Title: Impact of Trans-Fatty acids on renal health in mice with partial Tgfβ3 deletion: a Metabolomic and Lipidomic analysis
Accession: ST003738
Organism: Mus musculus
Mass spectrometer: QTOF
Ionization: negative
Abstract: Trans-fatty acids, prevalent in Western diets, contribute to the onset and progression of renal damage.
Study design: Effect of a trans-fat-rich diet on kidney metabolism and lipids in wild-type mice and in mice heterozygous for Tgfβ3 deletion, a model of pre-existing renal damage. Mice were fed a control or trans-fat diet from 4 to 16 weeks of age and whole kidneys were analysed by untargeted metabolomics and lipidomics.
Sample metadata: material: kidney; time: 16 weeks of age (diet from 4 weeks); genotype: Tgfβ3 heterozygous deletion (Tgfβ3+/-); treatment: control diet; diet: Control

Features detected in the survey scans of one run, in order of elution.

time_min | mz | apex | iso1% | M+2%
3.27 | 554.347 | 1.5e3 | 33 | -
3.32 | 953.447 | 2.7e3 | 56 | 32
3.36 | 217.861 | 2.4e3 | - | -
3.36 | 235.926 | 1.8e3 | - | -
3.37 | 1043.516 | 1.2e3 | 63 | -
3.39 | 578.346 | 1.7e3 | - | -
3.39 | 297.244 | 1.1e3 | - | -
3.42 | 409.263 | 1.3e3 | - | -
3.42 | 1065.499 | 9.6e2 | 87 | -
3.42 | 253.999 | 9.4e2 | - | -
3.44 | 474.193 | 2.5e3 | 28 | -
3.46 | 999.489 | 1.1e3 | 76 | -
3.46 | 445.239 | 1.1e3 | - | -
3.46 | 144.943 | 1.0e3 | - | -
3.49 | 527.355 | 2.3e3 | 21 | -
3.49 | 466.331 | 1.9e3 | 28 | -
3.49 | 299.026 | 9.9e2 | - | -
3.51 | 1089.556 | 2.7e3 | 77 | 32
3.52 | 244.972 | 2.2e3 | - | -
3.52 | 193.030 | 1.3e3 | - | -
3.52 | 806.215 | 1.2e3 | 58 | -
3.54 | 511.305 | 1.7e3 | 29 | -
3.54 | 207.976 | 9.6e2 | - | -
3.57 | 652.384 | 1.8e3 | 49 | -
3.57 | 129.881 | 1.5e3 | - | -
3.59 | 138.945 | 1.1e3 | - | -
3.61 | 594.342 | 2.0e3 | - | -
3.61 | 176.950 | 1.4e3 | - | -
3.62 | 1052.365 | 3.1e3 | 76 | -
3.62 | 119.010 | 1.2e3 | - | -
3.62 | 242.977 | 1.0e3 | - | -
3.64 | 389.195 | 1.4e3 | - | -
3.64 | 281.249 | 1.0e3 | - | -
3.66 | 471.255 | 2.7e3 | 30 | -
3.66 | 490.178 | 2.0e3 | 33 | 36
3.66 | 253.218 | 1.4e3 | - | -
3.67 | 415.192 | 1.3e3 | - | -
3.67 | 399.148 | 1.3e3 | - | -
3.67 | 445.253 | 1.1e3 | - | -
3.67 | 130.888 | 1.0e3 | - | -
3.69 | 654.365 | 1.7e3 | 30 | -
3.71 | 239.018 | 9.8e2 | - | -
3.71 | 248.963 | 9.4e2 | - | -
3.72 | 622.338 | 1.3e3 | - | -
3.72 | 636.385 | 1.1e3 | - | -
3.74 | 596.357 | 2.6e3 | 32 | -
3.74 | 221.975 | 9.4e2 | - | -
3.77 | 1133.584 | 2.1e3 | 78 | 35
3.77 | 182.955 | 1.2e3 | - | -
3.77 | 684.409 | 1.1e3 | 48 | -
3.77 | 262.912 | 1.0e3 | - | -
3.79 | 1153.568 | 2.3e3 | 91 | 37
3.79 | 578.347 | 1.5e3 | - | -
3.79 | 999.489 | 1.1e3 | 81 | -
3.79 | 989.423 | 1.0e3 | 65 | -
3.79 | 570.279 | 9.5e2 | - | -
3.79 | 283.242 | 9.4e2 | - | -
3.81 | 473.164 | 3.4e3 | 31 | 24
3.81 | 463.209 | 3.0e3 | 24 | -
3.81 | 504.182 | 2.6e3 | 36 | -
3.81 | 666.399 | 2.2e3 | 47 | -
3.81 | 461.214 | 2.0e3 | - | -
3.81 | 518.162 | 2.0e3 | 36 | -
3.81 | 152.995 | 1.9e3 | - | -
3.81 | 579.227 | 1.6e3 | - | -
3.81 | 596.278 | 1.1e3 | - | -
3.81 | 666.220 | 1.0e3 | 60 | -
3.81 | 463.135 | 9.6e2 | - | -
3.82 | 625.230 | 3.1e3 | 41 | -
3.82 | 489.208 | 2.9e3 | - | -
3.82 | 395.221 | 1.6e3 | - | -
3.82 | 475.229 | 9.5e2 | - | -
3.84 | 552.368 | 1.8e3 | - | -
3.84 | 1043.521 | 1.1e3 | - | -
3.86 | 698.424 | 1.3e3 | 66 | -
3.86 | 608.253 | 1.0e3 | - | -
3.87 | 437.213 | 3.3e3 | 21 | -
3.87 | 433.191 | 1.4e3 | - | -
3.87 | 614.269 | 1.1e3 | - | -
3.87 | 491.183 | 1.0e3 | - | -
3.89 | 494.160 | 3.0e3 | 41 | -
3.89 | 470.161 | 2.5e3 | 42 | -
3.89 | 451.229 | 1.8e3 | - | -
3.89 | 371.220 | 1.8e3 | - | -
3.89 | 642.217 | 1.6e3 | - | -
3.89 | 415.134 | 1.2e3 | - | -
3.89 | 568.197 | 1.1e3 | - | -
3.89 | 445.254 | 9.7e2 | - | -
3.89 | 508.213 | 9.6e2 | - | -
3.91 | 425.163 | 3.0e3 | 27 | -
3.91 | 413.213 | 2.9e3 | - | -
3.91 | 1045.531 | 2.8e3 | 60 | -
3.91 | 456.181 | 2.7e3 | 34 | -
3.91 | 466.166 | 1.4e3 | - | -
3.91 | 389.209 | 1.3e3 | - | -
3.91 | 618.216 | 1.3e3 | - | -
3.91 | 427.228 | 1.3e3 | - | -
3.91 | 439.135 | 1.2e3 | - | -
3.91 | 505.204 | 1.2e3 | - | -
3.91 | 619.220 | 9.8e2 | - | -
3.94 | 1035.467 | 1.1e3 | 63 | -
3.96 | 713.284 | 1.1e3 | 55 | -
3.97 | 795.389 | 1.2e3 | 56 | -
3.99 | 668.286 | 1.2e3 | 42 | -
3.99 | 299.023 | 9.7e2 | - | -
4.01 | 636.351 | 2.3e3 | 38 | -
4.02 | 509.345 | 2.0e3 | - | -
4.02 | 349.242 | 1.0e3 | - | -
4.06 | 409.272 | 1.6e3 | - | -
4.09 | 239.905 | 2.0e3 | - | -
4.12 | 104.929 | 1.4e3 | - | -
4.12 | 378.081 | 1.0e3 | - | -
4.14 | 152.901 | 1.4e3 | - | -
4.14 | 119.010 | 1.2e3 | - | -
4.14 | 221.975 | 1.0e3 | - | -
4.16 | 225.003 | 1.5e3 | - | -
4.16 | 255.942 | 9.5e2 | - | -
4.17 | 506.326 | 1.5e3 | - | -
4.17 | 336.861 | 1.0e3 | - | -
4.19 | 311.963 | 1.0e3 | - | -
4.21 | 430.006 | 2.0e3 | - | -
4.22 | 327.960 | 9.5e2 | - | -
4.24 | 419.257 | 3.4e3 | 29 | -
4.26 | 620.355 | 1.5e3 | - | -
4.26 | 263.866 | 1.2e3 | - | -
4.27 | 473.283 | 1.8e3 | - | -
4.27 | 606.376 | 1.1e3 | - | -
4.29 | 256.934 | 1.2e3 | - | -
4.29 | 158.940 | 9.6e2 | - | -
4.32 | 1079.529 | 1.4e3 | 76 | -
4.34 | 420.845 | 1.3e3 | - | -
4.36 | 953.447 | 2.9e3 | 73 | -
4.36 | 198.966 | 2.5e3 | - | -
4.36 | 551.087 | 1.1e3 | - | -
4.37 | 578.085 | 1.0e3 | - | -
4.39 | 594.218 | 2.6e3 | 50 | -
4.39 | 469.151 | 1.3e3 | - | -
4.39 | 442.167 | 1.3e3 | - | -
4.39 | 547.095 | 1.2e3 | - | -
4.39 | 436.133 | 1.1e3 | - | -
4.39 | 565.264 | 1.1e3 | - | -
4.39 | 491.246 | 1.1e3 | - | -
4.39 | 467.190 | 1.1e3 | - | -
4.39 | 683.061 | 1.0e3 | - | -
4.41 | 403.228 | 2.9e3 | 21 | -
4.41 | 365.210 | 2.1e3 | - | -
4.41 | 357.172 | 1.7e3 | - | -
4.41 | 460.213 | 1.6e3 | - | -
4.41 | 391.135 | 1.5e3 | 30 | -
4.41 | 418.164 | 1.4e3 | - | -
4.41 | 563.090 | 1.4e3 | - | -
4.41 | 580.361 | 1.2e3 | - | -
4.41 | 437.232 | 1.0e3 | - | -
4.42 | 463.232 | 1.9e3 | 29 | -
4.42 | 385.192 | 1.4e3 | - | -
4.42 | 323.221 | 1.3e3 | - | -
4.42 | 455.207 | 1.2e3 | - | -
4.42 | 248.963 | 1.1e3 | - | -
4.42 | 510.160 | 9.6e2 | - | -
4.44 | 481.206 | 1.7e3 | - | -
4.44 | 518.091 | 1.0e3 | 54 | -
4.44 | 492.186 | 9.4e2 | - | -
4.51 | 594.377 | 1.4e3 | - | -
4.52 | 451.283 | 2.5e3 | - | -
4.54 | 311.961 | 9.8e2 | - | -
4.59 | 608.039 | 2.0e3 | - | -
4.61 | 330.978 | 1.2e3 | - | -
4.64 | 149.908 | 2.3e3 | - | -
4.64 | 123.005 | 1.4e3 | - | -
4.64 | 221.973 | 1.4e3 | - | -
4.67 | 336.862 | 9.9e2 | - | -
4.69 | 502.224 | 2.4e3 | 33 | -
4.74 | 538.315 | 9.8e2 | - | -
4.76 | 119.010 | 1.2e3 | - | -
4.76 | 1153.566 | 1.1e3 | 51 | -
4.76 | 666.006 | 1.0e3 | - | -
4.77 | 100.953 | 1.5e3 | - | -
4.77 | 208.917 | 1.0e3 | - | -
4.81 | 299.026 | 1.2e3 | - | -
4.82 | 99.945 | 9.5e2 | - | -
4.87 | 327.959 | 1.0e3 | - | -
4.89 | 391.223 | 1.1e3 | - | -
4.89 | 582.378 | 9.4e2 | - | -
4.91 | 443.224 | 3.3e3 | 31 | -
4.91 | 458.198 | 3.0e3 | 29 | -
4.91 | 472.177 | 2.6e3 | 28 | -
4.91 | 415.227 | 2.1e3 | 38 | -
4.91 | 411.207 | 1.2e3 | - | -
4.92 | 620.234 | 1.6e3 | 47 | 42
4.92 | 429.243 | 1.2e3 | - | -
4.94 | 561.301 | 1.1e3 | - | -
4.96 | 349.238 | 1.1e3 | - | -
4.97 | 570.210 | 1.7e3 | - | -
4.97 | 482.166 | 1.5e3 | - | -
4.97 | 429.190 | 1.3e3 | - | -
4.97 | 648.153 | 1.2e3 | - | -
4.97 | 484.164 | 1.1e3 | - | -
4.99 | 447.271 | 2.1e3 | - | -
5.01 | 221.975 | 1.2e3 | - | -
5.01 | 625.105 | 1.1e3 | - | -
5.01 | 242.976 | 9.9e2 | - | -
5.02 | 119.009 | 1.1e3 | - | -
5.04 | 651.104 | 2.1e3 | - | -
5.04 | 1117.587 | 9.9e2 | 90 | -
5.06 | 235.926 | 2.5e3 | - | -
5.06 | 441.203 | 1.1e3 | - | -
5.12 | 128.932 | 9.5e2 | - | -
5.14 | 1135.556 | 1.8e3 | 78 | 48
5.14 | 195.913 | 1.0e3 | - | -
5.21 | 331.265 | 1.1e3 | - | -
5.24 | 1225.624 | 2.3e3 | 87 | -
5.27 | 653.101 | 9.5e2 | - | -
5.29 | 1181.598 | 2.6e3 | 79 | -
5.29 | 176.951 | 1.4e3 | - | -
5.29 | 156.997 | 1.2e3 | - | -
5.31 | 164.931 | 1.3e3 | - | -
5.36 | 1183.605 | 9.9e2 | - | -
5.39 | 299.023 | 1.2e3 | - | -
5.39 | 118.941 | 1.1e3 | - | -
5.42 | 256.954 | 2.2e3 | - | -
5.42 | 236.950 | 1.2e3 | - | -
5.47 | 533.292 | 2.9e3 | 39 | -
5.47 | 503.067 | 2.4e3 | - | -
5.47 | 182.898 | 9.8e2 | - | -
5.49 | 468.308 | 1.3e3 | - | -
5.57 | 256.934 | 1.2e3 | - | -
5.57 | 236.950 | 9.8e2 | - | -
5.59 | 377.948 | 1.0e3 | - | -
5.61 | 226.969 | 1.0e3 | - | -
5.62 | 221.975 | 1.2e3 | - | -
5.62 | 299.025 | 1.1e3 | - | -
5.64 | 210.950 | 3.3e3 | - | -
5.64 | 152.900 | 1.1e3 | - | -
5.64 | 327.182 | 9.9e2 | - | -
5.67 | 185.884 | 1.1e3 | - | -
5.69 | 207.977 | 1.1e3 | - | -
5.77 | 376.951 | 1.1e3 | - | -
5.77 | 596.393 | 1.0e3 | - | -
5.81 | 652.102 | 1.2e3 | - | -
5.84 | 255.943 | 1.0e3 | - | -
5.84 | 248.081 | 1.0e3 | - | -
5.86 | 248.963 | 1.2e3 | - | -
5.92 | 132.906 | 9.7e2 | - | -
5.94 | 551.359 | 1.4e3 | 41 | -
5.94 | 368.006 | 1.0e3 | - | -
5.96 | 283.009 | 1.4e3 | - | -
5.96 | 900.559 | 9.8e2 | - | -
6.01 | 239.905 | 2.1e3 | - | -
6.01 | 117.931 | 9.7e2 | - | -
6.01 | 182.914 | 9.4e2 | - | -
6.04 | 381.988 | 2.4e3 | - | -
6.04 | 281.967 | 1.1e3 | - | -
6.04 | 226.966 | 1.0e3 | - | -
6.06 | 444.021 | 1.1e3 | - | -
6.07 | 256.934 | 1.4e3 | - | -
6.07 | 100.953 | 1.2e3 | - | -
6.09 | 479.321 | 1.9e3 | - | -
6.12 | 1181.564 | 2.5e3 | 90 | -
6.14 | 296.993 | 1.1e3 | - | -
6.17 | 1183.569 | 9.5e2 | - | -
6.22 | 248.963 | 1.2e3 | - | -
6.26 | 417.244 | 2.1e3 | - | -
6.27 | 460.213 | 3.1e3 | - | -
6.27 | 622.248 | 2.0e3 | 42 | -
6.27 | 509.236 | 1.2e3 | - | -
6.27 | 491.263 | 1.2e3 | - | -
6.27 | 263.866 | 1.1e3 | - | -
6.27 | 446.195 | 1.1e3 | - | -
6.27 | 419.166 | 1.0e3 | - | -
6.27 | 464.164 | 1.0e3 | - | -
6.29 | 474.193 | 3.3e3 | 29 | -
6.29 | 351.253 | 1.4e3 | - | -
6.29 | 497.180 | 1.1e3 | - | -
6.31 | 413.223 | 1.0e3 | - | -
6.32 | 431.260 | 1.9e3 | - | -
6.32 | 470.198 | 1.1e3 | - | -
6.32 | 461.217 | 1.0e3 | - | -
6.36 | 1135.556 | 1.1e3 | 67 | -
6.37 | 117.933 | 1.0e3 | - | -
6.41 | 152.899 | 1.2e3 | - | -
6.42 | 577.085 | 1.9e3 | - | -
6.42 | 672.027 | 1.1e3 | - | -
6.47 | 1181.587 | 1.3e3 | - | -
6.47 | 248.081 | 1.1e3 | - | -
6.52 | 255.945 | 9.5e2 | - | -
6.59 | 281.964 | 1.3e3 | - | -
6.61 | 292.981 | 9.9e2 | - | -
6.62 | 363.929 | 1.0e3 | - | -
6.66 | 281.967 | 1.2e3 | - | -
6.66 | 239.018 | 1.1e3 | - | -
6.69 | 299.025 | 1.1e3 | - | -
6.71 | 671.030 | 9.5e2 | - | -
6.74 | 152.898 | 9.7e2 | - | -
6.76 | 670.029 | 1.7e3 | - | -
6.76 | 236.950 | 1.1e3 | - | -
6.77 | 433.966 | 1.3e3 | - | -
6.77 | 126.936 | 9.6e2 | - | -
6.81 | 150.964 | 1.2e3 | - | -
6.82 | 172.867 | 1.1e3 | - | -
6.87 | 226.966 | 1.0e3 | - | -
6.89 | 150.915 | 1.3e3 | - | -
6.91 | 221.975 | 1.1e3 | - | -
6.94 | 248.962 | 1.0e3 | - | -
6.96 | 256.954 | 2.2e3 | - | -
6.97 | 330.978 | 1.0e3 | - | -
6.97 | 137.900 | 9.6e2 | - | -
7.01 | 183.010 | 1.0e3 | - | -
7.01 | 828.538 | 1.0e3 | - | -
7.01 | 369.012 | 1.0e3 | - | -
7.02 | 256.934 | 1.4e3 | - | -
7.02 | 207.977 | 1.1e3 | - | -
7.04 | 357.028 | 2.5e3 | - | -
7.04 | 151.923 | 1.8e3 | - | -
7.07 | 437.815 | 1.1e3 | - | -
7.11 | 311.962 | 1.3e3 | - | -
7.11 | 834.547 | 1.2e3 | 58 | -
7.12 | 832.534 | 1.3e3 | - | -
7.12 | 221.975 | 9.8e2 | - | -
7.12 | 504.066 | 9.7e2 | - | -
7.29 | 176.951 | 1.2e3 | - | -
7.29 | 255.942 | 1.1e3 | - | -
7.29 | 152.899 | 1.1e3 | - | -
7.36 | 248.081 | 9.6e2 | - | -
7.41 | 812.509 | 1.7e3 | 52 | -
7.42 | 119.010 | 1.1e3 | - | -
7.46 | 235.926 | 2.6e3 | - | -
7.46 | 221.971 | 1.2e3 | - | -
7.51 | 248.962 | 1.2e3 | - | -
7.56 | 814.522 | 1.1e3 | - | -
7.61 | 242.977 | 1.0e3 | - | -
7.62 | 736.519 | 1.9e3 | 47 | -
7.66 | 196.970 | 1.9e3 | - | -
7.67 | 386.983 | 1.2e3 | - | -
7.72 | 176.953 | 1.0e3 | - | -
7.74 | 282.011 | 2.4e3 | - | -
7.76 | 465.920 | 1.3e3 | - | -
7.76 | 756.482 | 1.1e3 | - | -
7.76 | 406.861 | 9.7e2 | - | -
7.79 | 281.966 | 1.3e3 | - | -
7.81 | 770.498 | 9.4e2 | 62 | -
7.82 | 237.020 | 1.5e3 | - | -
7.82 | 882.549 | 1.1e3 | - | -
7.82 | 176.950 | 1.0e3 | - | -
7.82 | 900.576 | 1.0e3 | - | -
7.84 | 727.119 | 1.2e3 | - | -
7.92 | 579.391 | 2.5e3 | - | -
7.92 | 699.123 | 1.2e3 | - | -
7.96 | 207.975 | 1.1e3 | - | -
7.97 | 304.913 | 2.8e3 | - | -
7.97 | 430.048 | 1.3e3 | - | -
7.99 | 858.548 | 1.1e3 | - | -
7.99 | 652.102 | 1.0e3 | - | -
8.01 | 221.974 | 1.1e3 | - | -
8.04 | 900.591 | 1.0e3 | - | -
8.06 | 258.916 | 1.1e3 | - | -
8.07 | 181.927 | 2.1e3 | - | -
8.07 | 377.949 | 1.0e3 | - | -
8.09 | 746.046 | 1.4e3 | - | -
8.09 | 284.987 | 1.2e3 | - | -
8.12 | 640.226 | 1.5e3 | 41 | 41
8.14 | 650.256 | 1.3e3 | 39 | -
8.14 | 431.046 | 1.1e3 | - | -
8.17 | 725.122 | 2.2e3 | - | -
8.26 | 119.010 | 1.2e3 | - | -
8.27 | 238.981 | 1.2e3 | - | -
8.27 | 327.959 | 9.7e2 | - | -
8.29 | 830.554 | 1.4e3 | - | -
8.29 | 299.025 | 1.1e3 | - | -
8.29 | 414.005 | 9.9e2 | - | -
8.32 | 758.497 | 1.5e3 | 55 | -
8.37 | 339.988 | 2.8e3 | - | -
8.39 | 180.917 | 1.7e3 | - | -
8.41 | 299.023 | 1.2e3 | - | -
8.41 | 796.512 | 1.2e3 | - | -
8.41 | 117.931 | 1.0e3 | - | -
8.42 | 164.930 | 1.5e3 | - | -
8.44 | 744.048 | 1.8e3 | 66 | -
8.47 | 176.951 | 1.2e3 | - | -
8.49 | 248.963 | 1.3e3 | - | -
8.49 | 884.563 | 1.0e3 | - | -
8.56 | 207.976 | 1.1e3 | - | -
8.57 | 184.877 | 1.0e3 | - | -
8.61 | 726.120 | 1.4e3 | - | -
8.62 | 295.993 | 1.8e3 | - | -
8.64 | 182.897 | 1.2e3 | - | -
8.67 | 401.975 | 1.2e3 | - | -
8.74 | 523.990 | 1.3e3 | - | -
8.74 | 119.010 | 1.3e3 | - | -
8.76 | 293.987 | 2.5e3 | - | -
8.77 | 598.008 | 1.2e3 | - | -
8.77 | 262.912 | 1.0e3 | - | -
8.79 | 221.948 | 2.4e3 | - | -
8.79 | 288.936 | 1.3e3 | - | -
8.79 | 100.953 | 1.1e3 | - | -
8.81 | 812.512 | 1.4e3 | 48 | -
8.81 | 144.943 | 1.0e3 | - | -
8.86 | 330.954 | 1.9e3 | - | -
8.86 | 329.958 | 1.4e3 | - | -
8.86 | 221.975 | 1.4e3 | - | -
8.87 | 283.008 | 1.5e3 | - | -
